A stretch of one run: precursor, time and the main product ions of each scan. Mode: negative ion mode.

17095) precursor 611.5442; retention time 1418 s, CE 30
91.0210 100
93.0166 63
98.1265 13
102.9321 13
133.0682 19
142.0291 10
146.9605 13
161.1908 11
168.1538 13
202.7928 12
385.9830 13
431.7455 11
435.0144 13
519.5148 52

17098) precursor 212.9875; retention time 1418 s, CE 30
128.0092 100
168.9886 6

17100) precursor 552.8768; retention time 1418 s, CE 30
59.0128 94
91.0210 100
105.8451 30
256.8362 30
276.1761 32
508.5186 49
512.6913 30

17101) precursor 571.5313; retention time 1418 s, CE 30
73.0808 25
91.0210 56
108.0981 25
153.1035 24
213.9661 29
213.9754 100
213.9874 36
213.9921 27

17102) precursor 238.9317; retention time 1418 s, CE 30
91.0210 6
102.9558 50
112.9844 4
180.9075 3
195.1387 14
213.9694 4
223.0280 100

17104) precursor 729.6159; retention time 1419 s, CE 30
52.0242 56
54.0637 53
57.9460 56
59.9827 56
96.9897 63
108.9619 62
201.7871 58
216.9993 52
483.7580 59
643.3650 61
683.6081 100

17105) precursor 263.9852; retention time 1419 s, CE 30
61.9873 4
128.0092 100
195.9972 4

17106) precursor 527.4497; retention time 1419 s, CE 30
59.0028 6
70.9687 5
74.9896 6
81.9720 6
90.9000 5
91.0211 57
93.0167 100
120.8938 6
164.1288 5
193.8475 5
290.7349 5
417.6992 6
435.4217 45
479.0870 6
479.4679 7
507.4609 22

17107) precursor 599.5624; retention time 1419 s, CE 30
91.0208 13
96.0552 6
120.0199 5
137.0596 5
145.0114 6
210.2414 100
223.2517 6
244.9668 6
246.9477 7
266.9132 6
300.0746 8
353.8657 8
374.4349 6
390.2923 5
509.1138 6
580.6765 6

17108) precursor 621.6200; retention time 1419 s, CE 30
59.0128 78
72.9997 16
91.0211 41
210.1853 19
210.2007 19
210.2194 54
210.2395 100
229.1855 16
284.8150 18
309.2881 16
621.6200 72

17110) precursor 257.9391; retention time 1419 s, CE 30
56.0122 1
57.0175 1
128.0093 6
129.0256 1
145.9411 2
212.2101 1
257.9391 100

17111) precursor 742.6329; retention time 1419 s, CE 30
61.9873 100
68.9715 4
99.9242 4
128.0090 5
176.8647 4
267.2624 4
305.0813 5
485.5237 4
634.7331 4
645.9017 4
685.4489 5

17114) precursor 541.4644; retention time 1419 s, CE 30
55.0414 7
59.9338 7
81.8930 8
88.9096 8
91.0210 100
93.0003 11
93.0166 20
133.0682 9
202.7770 8
214.9223 7
286.7425 7
353.7145 9
449.4368 44

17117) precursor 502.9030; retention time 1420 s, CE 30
65.9048 93
101.0279 73
315.3837 82
356.0449 94
381.4589 100
459.1617 98

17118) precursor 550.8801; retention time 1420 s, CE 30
59.0128 100
72.9054 42
194.1885 45
259.0854 48
346.8899 37
377.1950 42
429.4319 45

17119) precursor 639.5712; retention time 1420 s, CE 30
52.0669 9
53.9113 8
70.9133 10
91.0210 54
93.0168 41
95.9887 9
103.9209 10
133.0682 19
210.8806 100
210.8930 18
237.2640 10
265.7546 10
271.3151 10
366.9295 9
417.1999 10
522.9196 12
547.5449 26
591.9577 11

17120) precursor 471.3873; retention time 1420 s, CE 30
62.9578 10
91.0210 60
93.0166 23
109.0405 10
133.0324 10
154.0791 9
172.2010 9
210.8648 32
210.8842 34
246.9615 11
250.1040 9
379.3590 100
432.7040 9
451.3976 11

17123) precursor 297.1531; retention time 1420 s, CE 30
57.0815 1
60.0526 1
92.9270 1
93.8850 1
183.0119 1
210.2245 9
264.9844 1
281.0170 1
297.1530 100

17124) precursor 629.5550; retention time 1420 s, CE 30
149.8999 7
210.2375 28
210.2507 100
281.3017 9
289.1554 6
300.3109 7
319.7213 7
471.6850 7
475.7485 8
567.2878 8

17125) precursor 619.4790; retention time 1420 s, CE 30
62.0181 63
117.1527 60
379.0986 58
395.2532 65
466.2884 68
551.5416 100

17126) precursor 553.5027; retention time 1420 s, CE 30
66.9835 8
86.0908 9
91.0209 100
93.0002 12
93.0514 9
112.0803 9
151.8380 9
167.2155 8
359.7361 9
486.8874 10
537.4700 60

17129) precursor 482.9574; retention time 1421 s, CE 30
59.0128 100
91.0211 41
191.2223 16
209.2026 20
262.7978 17
425.9228 19
452.4550 29
467.3926 39

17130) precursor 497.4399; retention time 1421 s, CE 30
59.0127 19
83.0061 7
91.0211 39
93.9532 7
210.8734 100
381.4157 7
400.7270 10
481.4081 70

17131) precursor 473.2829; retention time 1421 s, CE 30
104.1202 3
164.1476 3
240.8919 3
307.1248 3
372.1383 3
473.2826 100

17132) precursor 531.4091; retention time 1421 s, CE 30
50.0650 90
54.0848 88
68.0059 91
165.9787 93
363.4293 98
503.6099 100

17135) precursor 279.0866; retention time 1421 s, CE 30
128.0092 100
215.1150 13
236.9155 4
243.1094 8

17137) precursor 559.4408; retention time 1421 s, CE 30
210.2280 100
266.0539 6
381.4158 7
458.9038 6

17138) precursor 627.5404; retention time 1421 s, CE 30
75.9112 20
91.0212 24
139.1036 22
210.1974 19
210.2154 100
210.2339 38
428.2112 19

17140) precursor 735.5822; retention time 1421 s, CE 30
75.1011 98
91.0208 100
108.0668 78
115.0834 73
188.8745 83
346.3634 85
379.8210 90
391.8251 91

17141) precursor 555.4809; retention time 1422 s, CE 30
91.0210 92
93.0002 13
93.0167 100
133.0320 10
133.0676 9
247.2476 9
248.2854 9
254.8210 9
268.9762 8
402.0586 10
462.3462 9
463.4521 77
509.4406 10
535.4909 25
545.5897 10

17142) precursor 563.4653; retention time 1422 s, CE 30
59.0127 72
65.9966 40
106.0347 40
251.0761 47
369.9043 51
413.4664 52
450.0702 47
495.4784 100

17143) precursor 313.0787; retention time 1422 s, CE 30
59.0127 27
59.9478 9
83.9552 8
91.0210 100
212.9574 24
212.9697 41
280.9169 17

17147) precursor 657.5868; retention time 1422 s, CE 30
79.0821 68
112.9845 100
115.9838 70
278.2960 70
511.6101 74
515.9271 73
647.0129 83

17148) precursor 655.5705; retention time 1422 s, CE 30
91.0210 100
91.0985 74
95.8714 76
114.9596 77
147.0937 74
172.1162 74
243.1658 72
272.9556 95
320.7478 87
354.7653 95
459.3048 85

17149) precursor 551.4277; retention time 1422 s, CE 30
57.0196 13
59.0127 100
71.0354 13
91.0211 38
242.8670 12
247.9542 14
270.7439 13
483.4429 25
507.5147 23
521.5310 55
548.7491 14

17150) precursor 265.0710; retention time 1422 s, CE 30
61.9873 38
63.0634 25
66.8962 24
96.9590 77
112.9847 100
118.9680 26
128.0092 56
129.0126 70
194.1330 28
194.7751 25

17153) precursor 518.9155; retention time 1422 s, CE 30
114.0088 80
199.1108 80
229.2587 82
237.7264 84
313.0106 90
391.9496 88
476.4140 100

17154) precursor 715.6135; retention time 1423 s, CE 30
61.0531 50
102.9035 53
112.9846 100
115.9194 50
137.0242 43
288.2411 44
371.9267 41
497.1070 44
585.0665 41
700.2604 53

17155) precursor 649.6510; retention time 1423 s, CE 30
59.0128 44
61.9873 9
78.0535 8
91.0209 17
210.9015 14
210.9148 100
237.1899 8
238.0593 9
351.8370 9
467.4547 10
649.6503 21

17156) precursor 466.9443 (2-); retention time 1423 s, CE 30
67.7344 9
69.7876 10
84.8614 9
87.0441 17
115.4701 9
123.0120 12
127.0119 10
146.2775 11
210.8705 12
210.8895 16
210.9069 44
210.9410 9
214.5564 15
214.5667 26
214.5770 13
223.6055 9
234.4195 11
254.1612 9
260.0972 10
291.7465 9
302.6027 17
312.5015 9
390.7473 10
423.4209 100
436.2012 11
437.4367 64
696.1029 12
883.1308 10

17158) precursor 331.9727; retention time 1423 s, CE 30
93.0460 5
106.9854 6
112.9849 6
128.0092 100
195.9389 5
195.9969 6
213.9640 21
215.9068 5
217.9793 29
236.1835 4

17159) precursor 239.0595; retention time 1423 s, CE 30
91.0210 5
102.9558 54
112.9845 5
154.0624 5
180.9076 3
195.1385 15
210.8047 31
210.8145 5
223.0281 100

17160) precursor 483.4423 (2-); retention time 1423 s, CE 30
73.6618 3
77.7416 3
91.0210 10
93.7408 3
102.8146 3
128.9917 3
162.2257 3
181.4387 3
213.4661 4
213.4771 20
213.4952 3
224.2416 3
227.3270 3
260.0744 3
261.8553 3
279.9496 3
302.6039 4
304.2680 3
307.3367 3
342.8764 3
452.8260 3
467.3941 11
469.2364 3
475.2054 4
483.4421 100
637.9122 3
723.3000 3

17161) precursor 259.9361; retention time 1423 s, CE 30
145.8718 3
202.7733 4
236.2734 3
259.9361 100

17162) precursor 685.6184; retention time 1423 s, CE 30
97.1200 38
112.9846 100
143.8796 36
247.0865 36
304.2176 40
321.9660 38
413.3091 38
427.2565 39
457.5439 38
575.0479 37
621.2037 42

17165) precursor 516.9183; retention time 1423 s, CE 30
102.0415 100
139.9827 85
205.9398 90
219.8144 87
240.1127 93
265.7519 92
500.1466 97

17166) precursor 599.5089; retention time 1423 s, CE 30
70.0248 38
78.9987 43
91.0210 100
475.3639 41
591.3299 42
597.0599 53

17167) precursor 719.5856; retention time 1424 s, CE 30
59.0126 28
61.9873 100
112.9846 25
130.9130 22
162.1931 21
354.9126 26
358.7456 23
557.5730 27

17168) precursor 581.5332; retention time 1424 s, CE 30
59.0125 11
74.9898 13
91.0210 100
92.9055 12
215.1440 15
284.9158 13
396.3077 14
504.6123 13
565.5007 44
581.5374 19

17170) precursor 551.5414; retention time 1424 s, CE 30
59.0127 71
91.0209 13
117.0350 9
212.1397 77
220.9354 9
308.0256 11
316.7379 8
426.8717 8
435.2749 8
452.3396 9
507.5154 19
521.5298 27
551.5409 100

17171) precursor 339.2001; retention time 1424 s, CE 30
113.1335 2
128.0093 3
146.0817 2
162.2021 2
200.9584 2
244.1523 1
308.1246 2
324.0239 2
331.8461 1
339.1999 100

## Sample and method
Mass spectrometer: Thermo Q Exactive HF-X Orbitrap
Method: reversed phase C30, polarity switching
Run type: pooled QC
Sample: sec fraction: QC Pool; sample source: Plasma VLDL Fraction; chromatography: Reversed phase; Thermo Accucore C30 (150 x 2.1 mm, 2.6 µm); material: Blood (plasma)
Data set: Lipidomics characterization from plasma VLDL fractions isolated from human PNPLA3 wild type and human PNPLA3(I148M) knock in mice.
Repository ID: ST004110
